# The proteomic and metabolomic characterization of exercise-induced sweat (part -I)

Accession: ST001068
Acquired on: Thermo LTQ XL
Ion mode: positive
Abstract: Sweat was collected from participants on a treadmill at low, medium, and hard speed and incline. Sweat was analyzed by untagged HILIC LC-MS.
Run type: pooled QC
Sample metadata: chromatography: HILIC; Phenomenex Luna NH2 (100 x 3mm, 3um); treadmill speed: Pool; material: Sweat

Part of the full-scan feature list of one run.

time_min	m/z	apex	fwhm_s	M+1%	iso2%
5.42	162.112	3.3e5	7	-	-
5.42	409.146	1.8e5	1	-	-
5.44	427.159	2.5e5	3	-	-
5.46	90.055	4.0e6	5	-	-
5.46	94.062	9.3e5	4	-	-
5.47	409.150	1.8e5	3	-	-
5.47	226.951	1.5e5	15	-	-
5.49	195.123	1.5e5	3	-	-
5.51	186.876	1.7e5	2	-	-
5.52	158.963	1.4e5	2	-	-
5.56	81.988	1.6e5	9	-	-
5.58	113.107	1.6e5	9	-	-
5.72	124.087	1.5e5	6	-	-
5.73	150.013	3.0e5	5	-	-
5.75	132.076	3.3e5	3	-	-
5.77	106.049	1.6e6	4	-	-
5.77	133.060	6.1e5	4	-	-
5.77	177.024	1.7e5	3	-	-
5.80	147.076	4.2e5	3	-	-
5.82	186.882	1.5e5	3	-	-
5.86	247.140	2.2e5	4	-	-
5.88	65.019	1.6e5	6	-	-
5.91	76.039	9.6e5	3	-	-
5.91	81.988	2.1e5	5	-	-
5.92	139.119	1.6e5	9	-	-
5.98	115.086	1.6e5	13	-	-
6.06	267.109	2.6e5	2	-	-
6.09	75.100	2.1e5	1	-	-
6.09	139.119	1.5e5	9	-	-
6.11	87.091	2.6e5	9	-	-
6.11	124.086	1.6e5	7	-	-
6.26	139.119	2.2e5	4	-	-
6.26	186.888	1.6e5	1	-	-
6.29	186.871	1.6e5	3	-	-
6.30	76.039	1.4e5	9	-	-
6.30	198.085	4.4e5	3	-	-
6.31	176.103	1.0e7	2	6	-
6.31	159.076	1.8e6	3	-	-
6.31	351.198	1.5e5	1	-	-
6.32	115.086	1.8e5	6	-	-
6.33	75.100	1.4e5	4	-	-
6.35	86.096	1.5e5	1	-	-
6.38	86.096	1.6e5	7	-	-
6.43	168.076	2.4e5	2	-	-
6.44	154.074	2.9e6	2	-	-
6.44	130.050	2.0e5	2	-	-
6.45	148.060	3.0e6	2	-	-
6.45	136.064	1.5e5	2	-	-
6.45	139.119	1.5e5	4	-	-
6.50	110.071	2.0e5	3	-	-
6.52	156.076	6.2e6	4	7	-
6.52	165.088	2.4e6	6	-	-
6.57	86.096	1.7e5	3	-	-
6.57	139.119	1.5e5	8	-	-
6.58	72.081	1.9e5	22	-	-
6.59	134.044	5.9e5	1	-	-
6.59	139.055	4.9e5	2	-	-
6.65	186.885	1.7e5	1	-	-
6.65	76.039	1.6e5	4	-	-
6.66	75.100	1.6e5	15	-	-
6.67	186.869	1.7e5	1	-	-
6.67	124.087	1.5e5	6	-	-
6.69	72.081	1.7e5	10	-	-
6.70	86.096	1.5e5	6	-	-
6.70	83.060	1.4e5	2	-	-
6.70	186.864	1.6e5	2	-	-
6.78	86.096	1.6e5	4	-	-
6.80	186.879	1.9e5	3	-	-
6.81	205.081	2.4e5	1	-	-
6.84	235.092	1.6e5	1	-	-
6.84	105.042	6.3e5	21	-	-
6.86	156.076	1.7e5	3	-	-
6.88	124.086	1.6e5	5	-	-
6.92	186.879	1.6e5	1	-	-
6.94	75.100	1.9e5	7	-	-
6.94	72.081	1.8e5	16	-	-
6.95	90.091	2.4e5	36	-	-
7.01	86.096	1.6e5	5	-	-
7.05	186.853	1.8e5	2	-	-
7.07	124.087	1.5e5	3	-	-
7.08	139.119	1.6e5	9	-	-
7.09	75.100	2.0e5	11	-	-
7.11	86.096	1.8e5	7	-	-
7.13	186.888	1.4e5	1	-	-
7.19	79.989	7.6e5	84	-	-
7.20	176.122	3.7e5	3	-	-
7.21	139.118	1.7e5	4	-	-
7.21	369.244	1.6e5	2	-	-
7.21	184.122	2.3e5	3	-	-
7.21	185.127	6.6e6	3	-	-
7.21	175.119	6.3e6	3	-	-
7.21	249.045	1.1e6	3	-	-
7.21	359.238	2.7e5	2	-	-
7.23	186.862	1.6e5	2	-	-
7.24	186.871	1.8e5	2	-	-
7.29	139.119	1.6e5	3	-	-
7.29	186.863	1.5e5	1	-	-
7.30	86.096	1.6e5	6	-	-
7.32	72.081	1.6e5	2	-	-
7.35	185.127	4.7e5	4	-	-
7.35	186.887	1.6e5	2	-	-
7.36	154.125	2.0e5	3	-	-
7.36	155.127	5.5e6	3	-	-
7.36	147.113	3.1e6	2	6	-
7.36	137.103	4.8e5	2	-	-
7.36	130.086	3.5e5	2	-	-
7.39	86.096	1.8e5	6	-	-
7.40	72.081	1.9e5	1	-	-
7.40	87.091	1.7e5	15	-	-
7.40	186.860	1.9e5	1	-	-
7.41	156.076	1.6e5	2	-	-
7.42	116.070	1.0e6	4	-	-
7.42	133.097	6.3e6	3	6	-
7.42	70.065	1.9e5	2	-	-
7.43	285.119	1.8e5	2	-	-
7.43	115.086	9.9e5	4	-	-
7.44	72.080	1.6e5	1	-	-
7.44	124.086	1.6e5	1	-	-
7.45	70.065	1.7e5	2	-	-
7.46	75.100	2.0e5	18	-	-
7.49	86.096	1.7e5	1	-	-
7.54	86.096	1.9e5	2	-	-
7.57	72.080	1.7e5	11	-	-
7.61	86.096	1.5e5	2	-	-
7.62	70.065	1.6e5	1	-	-
7.66	186.874	1.9e5	2	-	-
7.67	86.096	1.5e5	6	-	-
7.69	124.086	1.5e5	5	-	-
7.71	186.879	1.9e5	3	-	-
7.74	72.081	1.6e5	5	-	-
7.77	74.096	3.8e6	297	5	-
7.77	90.091	2.5e5	23	-	-
7.77	72.081	1.6e5	3	-	-
7.77	86.096	1.5e5	1	-	-
7.81	87.091	2.1e5	16	-	-
7.81	186.876	1.8e5	1	-	-
7.83	86.096	1.6e5	5	-	-
7.84	83.060	1.8e5	2	-	-
7.85	75.100	1.7e5	3	-	-
7.86	72.081	1.6e5	2	-	-
7.86	139.119	1.6e5	2	-	-
7.91	88.075	5.6e5	265	-	-
7.97	72.081	1.4e5	6	-	-
7.97	87.091	2.1e5	4	-	-
8.00	75.100	1.9e5	10	-	-
8.00	124.087	1.5e5	1	-	-
8.03	124.087	1.7e5	1	-	-
8.07	72.080	1.7e5	4	-	-
8.08	115.086	1.8e5	16	-	-
8.12	75.099	1.5e5	1	-	-
8.13	153.033	3.0e5	11	-	-
8.14	186.881	2.0e5	1	-	-
8.16	151.035	2.0e6	12	11	-
8.18	110.008	2.8e5	9	-	-
8.19	87.091	2.2e5	10	-	-
8.20	75.100	2.3e5	10	-	-
8.21	115.086	1.7e5	5	-	-
8.22	87.091	1.7e5	2	-	-
8.23	139.119	1.5e5	1	-	-
8.27	72.081	1.6e5	6	-	-
8.29	86.096	2.2e5	11	-	-
8.32	124.087	1.6e5	1	-	-
8.40	72.080	1.5e5	3	-	-
8.41	195.122	3.5e5	62	-	-
8.44	186.880	2.6e5	4	-	-
8.45	72.080	1.5e5	1	-	-
8.46	86.096	1.9e5	5	-	-
8.48	83.060	1.5e5	1	-	-
8.49	186.864	2.7e5	1	-	-
8.50	75.100	1.8e5	6	-	-
8.54	86.096	1.5e5	4	-	-
8.56	186.871	1.7e5	1	-	-
8.57	90.091	2.3e5	18	-	-
8.61	72.081	1.5e5	3	-	-
8.63	124.087	1.5e5	2	-	-
8.65	75.100	1.7e5	4	-	-
8.66	186.875	2.1e5	1	-	-
8.69	151.035	1.9e5	5	-	-
8.69	186.857	1.8e5	2	-	-
8.69	72.081	1.5e5	2	-	-
8.73	90.091	1.8e5	3	-	-
8.74	75.100	1.8e5	6	-	-
8.76	73.076	1.5e5	2	-	-
8.81	115.086	1.5e5	1	-	-
8.82	151.035	1.5e5	2	-	-
8.85	186.879	2.2e5	1	-	-
8.86	75.099	1.5e5	2	-	-
8.88	90.091	1.8e5	12	-	-
8.89	86.096	1.9e5	15	-	-
8.90	87.091	2.0e5	13	-	-
8.92	186.876	2.1e5	1	-	-
8.99	115.086	1.5e5	1	-	-
8.99	186.869	1.9e5	3	-	-
8.99	72.080	1.7e5	3	-	-
9.01	186.876	1.9e5	1	-	-
9.02	86.096	1.5e5	5	-	-
9.02	87.091	1.8e5	3	-	-
9.04	73.076	1.5e5	3	-	-
9.06	86.096	1.8e5	1	-	-
9.07	75.100	1.7e5	7	-	-
9.09	90.091	2.0e5	8	-	-
9.10	87.092	1.8e5	2	-	-
9.16	86.097	1.4e5	1	-	-
9.17	186.871	2.4e5	2	-	-
9.18	75.099	2.4e5	4	-	-
9.20	186.880	2.2e5	2	-	-
9.21	90.091	1.9e5	6	-	-
9.24	186.862	1.7e5	2	-	-
9.27	87.091	2.2e5	13	-	-
9.31	75.100	1.6e5	7	-	-
9.35	75.100	1.7e5	5	-	-
9.39	86.096	1.5e5	2	-	-
9.43	186.883	2.2e5	3	-	-
9.44	86.096	1.9e5	4	-	-
9.47	90.091	1.9e5	18	-	-
9.51	73.076	1.5e5	2	-	-
9.53	86.096	1.8e5	4	-	-
9.55	87.092	1.5e5	1	-	-
9.55	75.100	1.9e5	6	-	-
9.58	75.100	1.5e5	1	-	-
9.59	73.076	1.5e5	2	-	-
9.61	100.112	1.2e6	203	-	-
9.67	186.875	2.1e5	1	-	-
9.67	90.091	1.8e5	1	-	-
9.69	186.860	2.0e5	2	-	-
9.72	86.096	1.9e5	7	-	-
9.73	75.100	1.4e5	1	-	-
9.73	90.091	1.6e5	1	-	-
9.75	186.870	2.5e5	1	-	-
9.77	72.081	1.4e5	2	-	-
9.77	90.055	3.9e5	10	-	-
9.77	186.875	2.2e5	3	-	-
9.79	186.863	1.9e5	1	-	-
9.81	75.100	1.9e5	1	-	-
9.85	186.877	2.6e5	2	-	-
9.86	186.881	2.1e5	2	-	-
9.89	186.869	2.0e5	2	-	-
9.90	75.100	1.8e5	6	-	-
9.92	186.873	2.2e5	1	-	-
9.99	186.869	2.1e5	2	-	-
10.06	75.100	1.7e5	6	-	-
10.08	186.869	2.2e5	1	-	-
10.09	86.096	2.1e5	5	-	-
10.10	87.091	1.7e5	7	-	-
10.10	116.070	2.8e5	3	-	-
10.10	186.880	2.2e5	2	-	-
10.12	72.081	1.7e5	3	-	-
10.15	87.091	2.0e5	4	-	-
10.17	90.091	1.4e5	1	-	-
10.18	75.100	1.6e5	1	-	-
10.21	86.096	1.7e5	5	-	-
10.23	73.076	1.4e5	1	-	-
10.23	90.091	1.5e5	2	-	-
10.24	186.892	1.8e5	2	-	-
10.25	87.091	1.7e5	3	-	-
10.32	90.091	1.6e5	1	-	-
10.32	75.100	1.7e5	3	-	-
10.35	186.869	2.2e5	4	-	-
10.39	75.100	1.5e5	2	-	-
10.39	90.091	1.6e5	2	-	-
10.42	72.080	1.5e5	1	-	-
10.43	86.096	2.0e5	1	-	-
10.43	166.085	1.5e5	2	-	-
10.44	74.060	3.9e5	13	-	-
10.47	115.086	4.8e5	1	-	-
10.50	72.081	1.6e5	3	-	-
10.50	76.039	1.8e5	1	-	-
10.52	73.076	2.2e5	4	-	-
10.59	186.864	1.9e5	2	-	-
10.60	115.086	9.9e5	1	-	-
10.60	150.112	2.7e5	1	-	-
10.60	195.122	2.6e5	1	-	-
10.61	61.039	5.3e5	2	-	-
10.61	186.898	1.5e5	1	-	-
10.64	195.122	2.9e5	4	-	-
10.65	73.076	1.6e5	2	-	-
10.65	118.086	1.3e6	9	-	-
10.66	86.096	2.8e5	9	-	-
10.66	171.006	2.0e5	2	-	-
10.67	124.100	7.2e5	5	-	-
10.67	139.119	1.3e6	7	-	-
10.67	72.080	2.3e5	11	-	-
10.69	208.039	1.8e5	2	-	-
10.69	102.033	2.5e5	3	-	-
10.69	84.959	2.3e5	7	-	-
10.69	166.086	1.9e5	4	-	-
10.70	168.016	4.4e5	13	-	-
10.70	193.974	1.6e5	1	-	-
10.70	116.070	6.4e5	9	-	-
10.70	94.062	5.2e5	4	-	-
10.70	115.086	1.8e5	3	-	-
10.71	90.055	2.1e6	8	-	-
10.71	186.867	2.2e5	1	-	-
10.71	122.084	4.3e5	5	-	-
10.72	125.986	2.7e6	15	-	-
10.72	83.060	1.9e5	2	-	-
10.72	81.520	1.8e5	2	-	-
10.72	208.039	1.6e5	1	-	-
10.73	90.526	2.9e5	5	-	-
10.73	195.123	2.5e5	4	-	-
10.73	255.944	5.9e5	8	-	-
10.73	171.991	3.4e5	9	-	-
10.73	167.012	7.8e6	16	-	-
10.74	171.005	1.8e5	3	-	-
10.75	76.039	5.5e5	9	-	-
10.75	213.018	4.3e5	11	-	-
10.76	185.023	2.5e5	7	-	-
10.78	84.959	2.0e5	1	-	-
10.78	86.096	1.7e5	2	-	-
10.78	166.087	1.6e5	4	-	-
10.78	186.868	2.4e5	2	-	-
10.80	102.033	2.3e5	1	-	-
10.80	195.122	2.3e5	3	-	-
10.82	86.096	1.8e5	1	-	-
10.83	115.086	3.1e5	1	-	-
10.83	124.100	1.7e5	1	-	-
10.84	186.877	2.4e5	3	-	-
10.85	195.123	2.3e5	1	-	-
10.88	83.060	2.2e5	1	-	-
10.88	171.005	1.6e5	1	-	-
10.92	61.039	4.1e5	8	-	-
10.94	195.122	3.0e5	6	-	-
10.96	115.086	4.1e5	7	-	-
10.96	166.086	1.6e5	1	-	-
10.99	213.018	2.0e5	3	-	-
10.99	72.080	1.7e5	1	-	-
11.01	94.062	1.8e5	5	-	-
11.02	86.096	2.8e5	5	-	-
11.03	124.100	4.8e5	14	-	-
11.04	213.019	1.7e5	2	-	-
11.04	139.119	8.6e5	18	-	-
11.04	186.857	2.5e5	1	-	-
11.04	72.080	2.2e5	1	-	-
11.05	195.122	2.3e5	9	-	-
11.09	83.060	1.6e5	1	-	-
11.12	102.127	2.6e5	3	-	-
11.12	186.880	2.4e5	2	-	-
11.16	115.086	1.4e5	1	-	-
11.17	72.080	1.6e5	2	-	-
11.18	195.122	1.9e5	1	-	-
11.19	186.888	2.3e5	2	-	-
11.22	83.060	1.8e5	1	-	-
11.23	171.150	1.5e5	2	-	-
11.24	86.096	3.0e5	11	-	-
11.24	122.084	1.7e5	2	-	-
11.29	83.060	1.7e5	2	-	-
11.29	166.086	1.5e5	1	-	-
11.32	122.085	2.1e5	2	-	-
11.35	94.062	2.4e5	4	-	-
11.36	86.096	2.9e5	12	-	-
11.36	122.085	1.6e5	2	-	-
11.37	186.874	2.5e5	1	-	-
11.37	195.123	2.4e5	3	-	-
11.38	171.149	1.4e5	2	-	-
11.43	74.060	2.3e5	2	-	-
11.44	115.086	1.5e5	2	-	-
11.47	61.039	2.4e5	5	-	-
11.50	72.081	2.0e5	1	-	-
11.52	86.096	2.4e5	3	-	-
11.55	94.062	3.4e5	21	-	-
11.55	72.080	1.5e5	2	-	-
11.56	186.877	2.5e5	1	-	-
11.57	83.060	2.5e5	3	-	-
11.57	61.039	2.4e5	3	-	-
11.60	186.869	2.5e5	2	-	-
11.61	166.086	2.5e5	3	-	-
11.61	74.060	2.5e5	5	-	-
11.61	122.085	1.8e5	2	-	-
11.67	122.085	2.0e5	1	-	-
11.68	72.081	1.8e5	3	-	-
11.72	86.096	2.6e5	10	-	-
11.73	61.039	2.0e5	3	-	-
11.75	74.060	2.8e5	5	-	-
11.76	83.060	2.4e5	6	-	-
11.78	186.870	2.9e5	3	-	-
11.79	186.886	1.9e5	1	-	-
11.86	122.084	3.5e5	11	-	-
11.88	76.039	8.7e5	13	-	-
11.88	124.100	3.6e5	6	-	-
11.88	72.081	2.0e5	3	-	-
11.89	166.086	2.2e5	2	-	-
11.91	83.060	2.7e5	7	-	-
11.92	90.055	2.4e6	12	-	-
11.92	132.102	1.9e6	7	-	-
11.92	94.062	3.8e5	14	-	-
11.92	86.096	2.9e5	8	-	-
11.93	70.065	1.9e5	3	-	-
11.95	86.096	2.5e5	4	-	-
11.97	83.060	3.0e5	6	-	-
11.97	166.086	2.3e5	5	-	-
11.97	195.122	2.1e5	4	-	-
11.99	120.065	1.8e5	2	-	-
12.01	186.882	2.4e5	1	-	-
12.03	73.076	1.5e5	1	-	-
12.04	72.081	1.5e5	2	-	-
12.06	122.084	2.6e5	8	-	-
12.06	186.865	2.3e5	1	-	-
12.09	70.065	1.8e5	1	-	-
12.10	86.096	2.4e5	3	-	-
12.12	83.060	1.8e5	2	-	-
